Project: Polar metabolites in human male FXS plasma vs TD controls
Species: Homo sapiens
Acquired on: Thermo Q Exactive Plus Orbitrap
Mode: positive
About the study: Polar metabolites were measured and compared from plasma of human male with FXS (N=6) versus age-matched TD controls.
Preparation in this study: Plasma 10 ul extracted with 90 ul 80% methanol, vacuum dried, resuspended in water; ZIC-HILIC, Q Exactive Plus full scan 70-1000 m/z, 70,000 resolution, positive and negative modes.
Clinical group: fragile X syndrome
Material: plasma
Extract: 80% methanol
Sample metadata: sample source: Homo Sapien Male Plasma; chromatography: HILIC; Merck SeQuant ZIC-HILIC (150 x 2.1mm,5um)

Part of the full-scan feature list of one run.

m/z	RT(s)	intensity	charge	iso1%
269.128	351	1.0e5	-	-
161.096	351	9.0e4	-	-
72.045	351	8.9e4	-	-
214.118	351	8.7e4	-	-
134.117	353	2.7e5	-	-
179.154	353	2.1e5	-	-
251.117	353	1.4e5	-	-
222.116	353	1.3e5	-	-
364.201	353	1.1e5	-	-
137.107	353	8.3e4	-	-
112.040	353	7.1e4	-	-
103.123	353	6.8e4	-	-
155.081	354	2.3e5	-	-
116.107	354	2.1e5	-	-
126.066	354	2.1e5	-	-
137.071	354	2.1e5	-	-
277.061	354	1.3e5	-	-
182.092	354	1.1e5	-	-
191.102	354	1.1e5	-	-
208.133	354	1.1e5	-	-
258.108	354	9.3e4	-	-
124.039	354	9.1e4	-	-
221.092	354	8.5e4	-	-
161.092	354	7.2e4	-	-
261.121	354	6.9e4	-	-
202.155	354	6.4e4	-	-
131.162	356	2.1e5	-	-
222.112	356	1.7e5	-	-
171.076	356	1.0e5	-	-
215.081	356	8.7e4	-	-
96.064	356	6.0e4	-	-
145.108	356	4.6e4	-	-
157.133	357	2.1e5	-	-
183.092	357	1.3e5	-	-
318.191	357	8.7e4	-	-
100.051	358	4.6e5	-	-
121.040	358	1.4e5	-	-
197.092	358	7.0e4	-	-
177.138	358	6.9e4	-	-
248.169	358	6.8e4	-	-
163.144	358	5.3e4	-	-
114.055	360	4.0e5	-	-
169.076	360	3.5e5	-	-
267.112	360	1.2e5	-	-
200.128	360	1.1e5	-	-
133.076	360	1.0e5	-	-
186.076	360	1.0e5	-	-
136.043	360	7.4e4	-	-
108.081	360	5.7e4	-	-
119.016	361	4.7e5	-	-
186.124	361	4.1e5	-	-
212.118	361	2.0e5	-	-
128.082	361	1.9e5	-	-
280.139	361	1.7e5	-	-
185.092	361	1.4e5	-	-
204.087	361	1.4e5	-	-
246.108	361	1.3e5	-	-
278.247	361	9.1e4	-	-
175.086	361	8.6e4	-	-
187.116	361	7.8e4	-	-
220.133	361	7.1e4	-	-
201.087	361	6.9e4	-	-
292.186	361	6.0e4	-	-
73.077	363	4.7e5	-	-
178.086	363	3.8e5	-	-
169.097	363	2.4e5	-	-
132.066	363	1.1e5	-	-
302.121	363	9.0e4	-	-
202.108	363	8.9e4	-	-
301.065	363	8.2e4	-	-
130.097	363	7.3e4	-	-
257.113	363	7.0e4	-	-
275.160	363	6.2e4	-	-
196.107	363	5.7e4	-	-
365.206	363	5.5e4	-	-
263.081	363	5.3e4	-	-
114.103	364	4.0e5	-	-
244.079	364	2.2e5	-	-
161.128	364	1.5e5	-	-
176.011	364	1.1e5	-	-
108.045	364	7.3e4	-	-
142.123	364	6.7e4	-	-
189.113	364	6.4e4	-	-
383.217	364	5.1e4	-	-
125.038	366	1.3e5	-	-
279.084	366	1.2e5	-	-
253.147	366	7.9e4	-	-
190.107	367	2.4e5	-	-
192.138	367	8.1e4	-	-
224.113	368	1.4e5	-	-
159.076	368	1.3e5	-	-
284.196	368	1.2e5	-	-
209.092	368	9.5e4	-	-
191.081	368	9.2e4	-	-
190.118	368	7.7e4	-	-
160.181	368	7.2e4	-	-
200.139	368	7.0e4	-	-
212.087	368	7.0e4	-	-
136.076	368	6.8e4	-	-
116.082	368	5.8e4	-	-
546.488	368	5.4e4	-	-
182.081	368	5.1e4	-	-
106.053	368	4.8e4	-	-
267.058	370	2.5e5	-	-
128.954	370	1.7e5	-	-
246.094	370	1.4e5	-	-
244.049	370	1.2e5	-	-
279.159	370	1.2e5	-	-
209.128	370	7.0e4	-	-
200.058	370	6.0e4	-	-
115.070	370	5.0e4	-	-
182.048	371	2.8e5	-	-
139.086	371	2.7e5	-	-
89.108	371	2.0e5	-	-
367.143	371	1.3e5	-	-
228.071	371	1.2e5	-	-
131.082	371	9.4e4	-	-
87.056	371	8.3e4	-	-
199.086	371	7.8e4	-	-
168.102	371	5.8e4	-	-
255.243	371	5.0e4	-	-
150.077	373	4.3e5	-	-
261.144	373	2.1e5	-	-
156.113	373	2.0e5	-	-
167.081	373	1.8e5	-	-
295.128	373	9.8e4	-	-
316.175	374	7.0e4	-	-
215.139	374	6.9e4	-	-
105.099	374	6.5e4	-	-
126.077	374	6.2e4	-	-
223.107	374	6.2e4	-	-
105.106	374	5.2e4	-	-
187.108	376	3.2e5	-	-
129.066	376	1.8e5	-	-
168.113	376	1.5e5	-	-
132.121	376	1.3e5	-	-
170.117	376	1.1e5	-	-
151.097	376	9.1e4	-	-
160.901	376	8.2e4	-	-
167.093	376	8.0e4	-	-
135.092	376	5.9e4	-	-
74.024	377	3.5e5	-	-
232.040	377	1.6e5	-	-
520.508	377	1.6e5	-	-
155.118	377	1.5e5	-	-
147.076	377	1.3e5	-	-
122.096	377	9.0e4	-	-
105.068	377	8.6e4	-	-
154.050	377	7.8e4	-	-
163.144	377	7.2e4	-	-
114.128	377	6.8e4	-	-
161.071	377	6.1e4	-	-
137.107	377	5.9e4	-	-
185.165	379	1.7e5	-	-
136.087	379	1.3e5	-	-
122.077	379	7.9e4	-	-
188.139	379	6.5e4	-	-
400.244	379	6.0e4	-	-
147.055	379	5.8e4	-	-
142.106	380	1.1e5	-	-
130.050	380	9.2e4	-	-
205.118	381	3.9e5	-	-
172.116	381	3.3e5	-	-
131.090	381	1.6e5	-	-
161.093	381	1.1e5	-	-
169.133	381	9.3e4	-	-
116.118	381	7.8e4	-	-
263.123	381	7.4e4	-	-
89.071	381	7.2e4	-	-
96.064	381	6.6e4	-	-
178.072	381	5.7e4	-	-
192.074	383	4.5e5	-	-
127.050	383	3.4e5	-	-
198.123	383	2.4e5	-	-
178.107	383	1.8e5	-	-
428.275	383	1.4e5	-	-
188.092	383	9.5e4	-	-
333.168	383	8.7e4	-	-
215.103	383	6.9e4	-	-
254.149	383	6.6e4	-	-
140.107	383	5.2e4	-	-
140.082	384	2.3e5	-	-
339.373	384	2.1e5	-	-
191.186	384	1.9e5	-	-
257.074	384	1.9e5	-	-
219.134	384	1.1e5	-	-
167.118	384	1.0e5	-	-
239.248	384	9.6e4	-	-
112.039	384	7.3e4	-	-
225.123	384	7.2e4	-	-
108.081	384	5.0e4	-	-
97.076	386	4.3e5	-	-
758.568	386	2.8e5	1	38
171.090	386	2.7e5	-	-
217.154	386	2.0e5	-	-
314.138	386	2.0e5	-	-
238.086	386	1.7e5	-	-
224.112	386	1.2e5	-	-
216.123	386	1.1e5	-	-
304.175	386	9.9e4	-	-
